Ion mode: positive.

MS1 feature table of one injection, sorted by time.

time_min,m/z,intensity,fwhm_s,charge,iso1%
0.27,289.927,6.0e3,5,-,-
0.27,279.910,4.2e3,3,-,-
0.28,185.020,7.1e3,1,-,-
0.28,295.117,6.7e3,2,-,-
0.28,297.114,4.2e3,2,-,-
0.29,265.143,5.6e3,2,-,-
0.29,129.135,2.5e4,2,1,10
0.29,146.162,2.2e4,2,1,11
0.29,208.084,4.2e3,2,-,-
0.29,271.913,4.0e3,6,-,-
0.30,112.109,2.1e4,2,1,7
0.30,215.221,1.3e4,2,1,12
0.30,230.886,4.6e3,2,-,-
0.30,187.052,3.0e4,2,-,-
0.30,273.951,1.9e4,3,-,-
0.30,255.938,1.7e4,2,-,-
0.30,146.028,1.5e4,3,-,-
0.30,145.006,9.6e3,2,-,-
0.30,274.961,9.5e3,3,-,-
0.30,168.022,8.6e3,2,-,-
0.30,186.033,6.2e3,2,-,-
0.30,221.017,3.6e3,2,-,-
0.31,198.938,3.0e4,2,-,-
0.31,239.962,2.8e4,2,-,-
0.31,301.036,2.2e4,1,1,29
0.31,169.043,2.0e4,1,1,18
0.31,261.008,1.4e4,1,-,-
0.31,126.995,1.1e4,2,-,-
0.31,323.090,1.1e4,2,-,-
0.31,168.563,8.6e3,2,-,-
0.31,341.098,8.2e3,2,-,-
0.31,73.530,6.5e3,2,-,-
0.31,189.054,4.8e3,2,-,-
0.31,263.932,4.7e3,2,-,-
0.31,177.569,4.1e3,2,-,-
0.31,204.131,1.3e4,1,-,-
0.31,262.004,1.2e4,2,-,-
0.31,216.947,1.2e4,2,1,16
0.31,149.949,5.3e3,2,-,-
0.31,342.097,4.7e3,1,-,-
